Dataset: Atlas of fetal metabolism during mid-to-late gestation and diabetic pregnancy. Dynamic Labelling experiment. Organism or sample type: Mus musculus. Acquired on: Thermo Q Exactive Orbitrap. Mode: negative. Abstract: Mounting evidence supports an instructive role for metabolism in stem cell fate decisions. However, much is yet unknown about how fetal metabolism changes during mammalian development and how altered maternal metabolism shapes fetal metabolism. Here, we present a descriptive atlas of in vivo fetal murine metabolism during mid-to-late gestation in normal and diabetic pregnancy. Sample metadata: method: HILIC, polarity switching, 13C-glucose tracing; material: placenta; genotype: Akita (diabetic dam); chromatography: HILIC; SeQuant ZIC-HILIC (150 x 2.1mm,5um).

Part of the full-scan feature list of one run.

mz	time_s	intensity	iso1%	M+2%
166.0469	140	2.2e4	-	-
231.0760	140	1.6e4	-	-
173.1168	140	8.2e3	-	-
177.0211	144	4.7e4	-	-
132.9218	144	3.4e4	-	-
252.0865	144	1.5e4	-	-
96.9585	144	8.0e3	-	-
202.0494	147	1.1e5	-	-
114.9346	150	4.2e4	-	-
169.0159	150	2.4e4	-	-
116.9328	150	1.9e4	-	-
392.8528	150	1.9e4	-	-
120.9948	150	1.5e4	-	-
132.8663	150	1.2e4	-	-
354.8572	150	1.2e4	-	-
125.8986	150	1.0e4	-	-
458.8241	150	9.6e3	-	-
435.9392	150	8.7e3	-	-
277.0584	154	4.2e4	-	-
246.0559	154	4.1e4	-	-
288.8862	154	1.5e4	-	-
295.8892	154	1.2e4	-	-
130.9295	154	1.2e4	-	-
328.1668	154	8.0e3	-	-
241.0815	157	4.2e4	-	-
224.0115	157	2.1e4	-	-
118.9500	157	1.3e4	-	-
263.0638	157	1.1e4	-	-
189.9250	157	9.9e3	-	-
133.0643	157	9.8e3	-	-
83.9607	157	9.2e3	-	-
227.1273	157	7.6e3	-	-
149.0340	160	2.1e4	-	-
417.1778	160	1.7e4	-	-
182.9218	160	1.5e4	-	-
133.9901	160	1.3e4	-	-
208.9330	160	1.1e4	-	-
368.8342	160	8.3e3	-	-
394.8498	160	7.1e3	-	-
246.8966	164	6.8e4	-	-
248.8938	164	2.4e4	-	-
196.0636	164	2.1e4	-	-
92.9265	164	1.6e4	-	-
94.9235	164	1.4e4	-	-
369.9678	164	1.3e4	-	-
329.9755	164	1.3e4	-	-
262.8706	164	1.3e4	-	-
227.0554	164	1.2e4	-	-
226.0470	164	1.0e4	-	-
134.8930	164	8.6e3	-	-
286.8891	167	4.2e4	-	-
180.9246	167	4.1e4	-	-
352.8602	167	3.2e4	-	-
189.9696	167	1.3e4	-	-
95.9842	167	1.1e4	-	-
153.9927	167	1.1e4	-	-
141.0541	167	8.4e3	-	-
132.0108	171	1.2e5	-	-
154.9969	171	2.2e4	-	-
151.0497	171	1.9e4	-	-
136.0056	171	1.2e4	-	-
105.0541	171	8.7e3	-	-
276.9305	171	7.9e3	-	-
180.0320	174	5.8e4	-	-
143.0446	174	2.9e4	-	-
179.0335	174	2.6e4	-	-
111.0548	174	2.3e4	-	-
232.9962	174	1.7e4	-	-
208.0270	174	1.3e4	-	-
122.0231	174	1.0e4	-	-
165.0541	174	8.3e3	-	-
245.1323	174	8.1e3	-	-
155.9453	174	7.2e3	-	-
155.0445	177	1.6e5	6	-
88.0388	177	6.5e4	-	-
211.0144	177	3.4e4	-	-
144.0286	177	2.1e4	-	-
119.0486	177	2.1e4	-	-
168.9976	177	1.7e4	-	-
205.0637	177	1.5e4	-	-
150.9871	177	1.4e4	-	-
215.0658	177	1.3e4	-	-
188.0547	177	1.1e4	-	-
187.0835	177	1.1e4	-	-
163.0166	177	1.0e4	-	-
272.9891	177	8.3e3	-	-
338.9605	177	6.4e3	-	-
173.0915	181	4.4e4	-	-
180.0398	181	2.0e4	-	-
235.0745	181	1.4e4	-	-
309.1111	181	1.2e4	-	-
135.0282	181	1.1e4	-	-
108.0439	181	1.0e4	-	-
130.0493	184	1.7e5	5	-
263.0427	184	9.3e4	-	-
265.0398	184	3.6e4	-	-
231.0431	184	3.2e4	-	-
82.0283	184	1.5e4	-	-
197.0552	184	1.4e4	-	-
262.0660	184	1.4e4	-	-
289.0404	184	1.3e4	-	-
199.0708	184	7.6e3	-	-
110.9742	187	1.7e5	-	-
227.0658	187	1.4e5	11	-
129.0176	187	5.9e4	-	-
189.0025	187	4.6e4	-	-
194.0960	187	2.7e4	-	-
184.0599	187	2.5e4	-	-
133.0487	187	1.8e4	-	-
107.0235	187	1.7e4	-	-
448.3619	187	1.4e4	-	-
161.0074	187	1.3e4	-	-
284.0872	187	1.1e4	-	-
124.0500	187	9.5e3	-	-
447.2071	187	8.4e3	-	-
153.0653	187	8.3e3	-	-
219.9385	187	7.2e3	-	-
238.0858	191	8.4e4	16	37
203.1022	191	6.7e4	-	-
187.9983	191	4.8e4	-	-
185.0551	191	4.6e4	-	-
255.0874	191	4.0e4	-	-
249.0479	191	2.7e4	-	-
145.0490	191	2.2e4	-	-
174.0545	191	2.2e4	-	-
163.0602	191	1.2e4	-	-
190.0164	191	1.1e4	-	-
221.1167	191	1.1e4	-	-
328.1540	191	1.1e4	-	-
359.8897	191	7.6e3	-	-
190.0705	194	8.3e4	-	-
163.0384	194	5.1e4	-	-
149.0452	194	4.0e4	-	-
138.9398	194	2.7e4	-	-
168.0801	194	2.4e4	-	-
216.0863	194	1.8e4	-	-
360.8862	194	1.8e4	-	-
227.9909	194	1.2e4	-	-
278.0783	194	1.1e4	-	-
248.0787	194	1.1e4	-	-
95.0235	194	9.3e3	-	-
203.0309	197	2.2e4	-	-
282.9093	197	2.2e4	-	-
130.0394	197	2.0e4	-	-
310.1142	197	1.4e4	-	-
298.9121	197	1.3e4	-	-
204.0321	197	1.0e4	-	-
178.0163	200	1.5e5	-	-
201.0559	200	8.5e4	-	-
151.0108	200	7.3e4	-	-
251.0772	200	6.0e4	-	-
258.0760	200	4.3e4	-	-
172.9927	200	3.7e4	-	-
279.0666	200	3.0e4	-	-
145.9818	200	2.9e4	-	-
96.0075	200	2.6e4	-	-
393.9547	200	1.5e4	-	-
160.0598	204	1.4e5	-	-
89.0177	204	1.2e5	-	-
266.0881	204	3.9e4	-	-
166.9557	204	3.2e4	-	-
262.0853	204	3.0e4	-	-
269.0654	204	2.6e4	-	-
326.1230	204	2.3e4	-	-
253.0851	204	2.0e4	-	-
178.9323	204	1.9e4	-	-
215.1022	204	1.5e4	-	-
221.0108	207	1.1e5	-	-
270.9740	207	8.8e4	-	-
244.9044	207	8.3e4	-	-
288.0700	207	5.4e4	-	-
327.0832	207	5.2e4	-	-
276.0839	207	3.8e4	-	-
320.8938	207	3.3e4	-	-
364.1052	207	2.6e4	-	-
237.0864	207	2.3e4	-	-
191.1060	207	1.7e4	-	-
248.0527	207	1.6e4	-	-
118.0030	207	1.4e4	-	-
89.0128	210	1.7e5	-	-
89.0147	210	1.6e5	-	-
115.0189	210	1.6e5	-	-
71.0123	210	1.4e5	-	-
89.0300	210	9.7e4	-	-
89.0344	210	9.4e4	-	-
89.0291	210	8.7e4	-	-
89.0104	210	8.5e4	-	-
192.9965	210	6.1e4	-	-
312.1706	210	3.1e4	-	-
356.1194	210	3.1e4	-	-
96.9866	210	3.0e4	-	-
89.0000	210	2.9e4	-	-
148.9509	210	2.7e4	-	-
133.0296	210	2.0e4	-	-
546.8217	210	1.9e4	-	-
257.0764	210	1.9e4	-	-
227.0911	210	1.5e4	-	-
229.9338	210	1.3e4	-	-
230.1130	214	5.9e4	-	-
80.0102	214	5.9e4	-	-
129.0152	214	5.1e4	-	-
114.0226	214	3.8e4	-	-
288.9845	214	3.7e4	-	-
201.0364	214	3.7e4	-	-
292.1386	214	2.8e4	-	-
213.0629	214	2.5e4	-	-
256.0923	214	2.0e4	-	-
280.9015	214	1.6e4	-	-
328.0620	214	1.6e4	-	-
136.9897	214	1.3e4	-	-
89.0139	217	1.4e5	-	-
204.9117	217	7.2e4	-	-
350.1074	217	5.0e4	-	-
272.0173	217	3.1e4	-	-
258.9198	217	3.0e4	-	-
269.9775	217	3.0e4	-	-
302.0645	217	2.4e4	-	-
281.1125	217	1.9e4	-	-
317.1239	220	1.6e5	12	-
73.0279	220	7.5e4	-	-
199.0143	220	6.1e4	-	-
198.9528	220	5.9e4	-	-
328.0436	220	5.3e4	-	-
220.9347	220	4.4e4	-	-
223.0379	220	4.4e4	-	-
217.0509	220	3.7e4	-	-
220.9964	220	2.6e4	-	-
260.9275	220	2.6e4	-	-
185.1165	220	2.0e4	-	-
286.9238	220	1.5e4	-	-
177.0323	224	1.7e5	-	-
143.0445	224	7.7e4	-	-
360.0697	224	4.2e4	-	-
235.0380	224	1.5e4	-	-
308.1237	227	7.6e4	-	-
202.0275	227	3.4e4	-	-
337.0846	227	2.2e4	-	-
174.0755	227	1.2e4	-	-
204.0625	230	9.9e4	-	-
222.0287	230	5.4e4	-	-
213.0113	230	3.3e4	-	-
209.0891	230	2.9e4	-	-
415.1814	230	2.5e4	-	-
173.9826	230	2.4e4	-	-
149.0438	230	2.1e4	-	-
72.0076	230	2.1e4	-	-
130.9295	230	1.0e4	-	-
145.0441	230	9.4e3	-	-
107.0428	230	9.1e3	-	-
306.0564	234	1.0e5	-	-
185.0916	234	2.8e4	-	-
246.0559	234	2.1e4	-	-
95.9841	234	1.2e4	-	-
329.9757	234	9.0e3	-	-
305.2142	234	8.6e3	-	-
276.9302	234	8.1e3	-	-
105.0541	234	8.0e3	-	-
156.1013	237	1.7e5	11	-
162.9587	237	1.6e5	-	-
217.0815	237	1.5e5	10	-
218.1018	237	5.1e4	-	-
246.8965	237	4.5e4	-	-
371.0064	237	3.5e4	-	-
110.0344	237	2.9e4	-	-
180.9245	237	2.9e4	-	-
286.8892	237	2.4e4	-	-
352.8602	237	1.8e4	-	-
224.0112	237	1.7e4	-	-
248.8936	237	1.6e4	-	-
182.9218	237	1.2e4	-	-
392.8530	237	1.1e4	-	-
168.0648	237	9.3e3	-	-
166.0621	237	9.1e3	-	-
280.0765	237	7.9e3	-	-
265.0429	240	1.8e5	11	-
155.0082	240	1.5e5	11	-
322.1127	240	1.1e5	13	-
150.0156	240	9.2e4	-	-
305.0352	240	6.7e4	-	-
200.0550	240	4.7e4	-	-
110.0231	240	4.1e4	-	-
372.1028	240	3.8e4	-	-
190.0081	240	3.2e4	-	-
152.0336	240	2.6e4	-	-
244.0925	240	2.5e4	-	-
196.0711	240	2.2e4	-	-
175.0109	240	2.1e4	-	-
413.1658	240	1.8e4	-	-
234.0968	240	1.6e4	-	-
454.1477	240	1.4e4	-	-
176.0549	240	1.3e4	-	-
153.0288	240	1.1e4	-	-
112.0154	240	1.1e4	-	-
116.0782	240	9.4e3	-	-
299.2576	240	9.0e3	-	-
172.1407	240	8.4e3	-	-
135.0799	240	7.5e3	-	-
189.0865	244	1.3e5	-	-
245.0765	244	1.2e5	9	-
195.0430	244	4.8e4	-	-
296.0986	244	3.9e4	-	-
253.0486	244	3.5e4	-	-
218.0187	244	2.9e4	-	-
316.1749	244	1.7e4	-	-
281.0529	244	1.6e4	-	-
201.1117	244	1.1e4	-	-
122.0231	244	1.0e4	-	-
198.1120	247	8.3e4	-	-
192.9882	247	3.8e4	-	-
408.9322	247	2.7e4	-	-
214.9703	247	2.6e4	-	-
140.9846	247	2.2e4	-	-
310.0952	247	2.0e4	-	-
254.9630	247	1.8e4	-	-
474.9034	247	1.7e4	-	-
411.1248	247	1.6e4	-	-
318.9423	247	1.5e4	-	-
194.9852	247	1.5e4	-	-
174.0393	247	1.4e4	-	-
190.0704	247	1.3e4	-	-
194.9043	247	9.3e3	-	-
223.1074	247	7.9e3	-	-
197.0041	250	1.6e5	-	-
293.0504	250	1.4e5	-	-
404.1289	250	1.3e5	14	-
262.9762	250	8.8e4	-	-
136.0266	250	8.5e4	-	-
302.9684	250	8.2e4	-	-
337.0140	250	7.1e4	-	-
236.9967	250	6.5e4	-	-
315.0319	250	6.3e4	-	-
206.0045	250	6.0e4	-	-
390.1136	250	4.4e4	-	-
91.0385	250	4.2e4	-	-
144.0286	250	4.0e4	-	-
304.0649	250	3.9e4	-	-
134.0216	250	3.9e4	-	-
172.9855	250	3.9e4	-	-
126.0180	250	3.8e4	-	-
368.9397	250	3.5e4	-	-
324.0732	250	3.5e4	-	-
92.0238	250	3.2e4	-	-
346.0550	250	3.1e4	-	-
377.0060	250	2.8e4	-	-
128.0287	250	2.6e4	-	-
447.2075	250	2.4e4	-	-
311.9688	250	2.2e4	-	-
139.0495	250	2.2e4	-	-
245.9971	250	2.1e4	-	-
346.1172	250	2.0e4	-	-
342.9608	250	2.0e4	-	-
210.0427	250	1.9e4	-	-
278.9500	250	1.7e4	-	-
158.0085	250	1.6e4	-	-
386.0477	250	1.5e4	-	-
196.0963	250	8.9e3	-	-
162.9588	254	1.3e5	-	-
187.0708	254	1.1e5	-	-
318.0803	254	9.7e4	-	-
168.0260	254	8.0e4	-	-
343.1105	254	7.1e4	-	-
207.0760	254	6.4e4	-	-
142.9904	254	5.5e4	-	-
135.0349	254	3.9e4	-	-
130.0801	254	3.9e4	-	-
176.0701	254	3.3e4	-	-
182.0112	254	2.9e4	-	-
255.9802	254	2.8e4	-	-
267.0974	254	2.6e4	-	-
84.0439	254	2.6e4	-	-
295.9725	254	2.4e4	-	-
329.0949	254	2.4e4	-	-
208.0187	254	2.2e4	-	-
245.0376	254	1.9e4	-	-
288.1065	254	1.7e4	-	-
209.0528	254	1.3e4	-	-
273.9908	254	1.2e4	-	-
361.9439	254	1.2e4	-	-
231.0219	254	1.2e4	-	-
125.0592	254	1.1e4	-	-
138.0544	254	9.5e3	-	-
190.0493	257	1.8e5	-	-
74.0232	257	1.3e5	-	-
144.0438	257	1.1e5	-	-
219.0971	257	6.2e4	-	-
313.1367	257	5.0e4	-	-
176.0006	257	4.4e4	-	-
104.0337	257	3.4e4	-	-
135.0338	257	3.3e4	-	-
266.0882	257	2.5e4	-	-
232.9232	257	2.2e4	-	-
128.0377	257	1.9e4	-	-
418.1814	257	1.8e4	-	-
253.1180	257	1.3e4	-	-
219.1123	257	8.2e3	-	-
130.0905	260	5.2e4	-	-
130.0809	260	5.0e4	-	-
283.0672	260	3.9e4	-	-
226.0818	260	3.7e4	-	-
158.0806	260	3.3e4	-	-
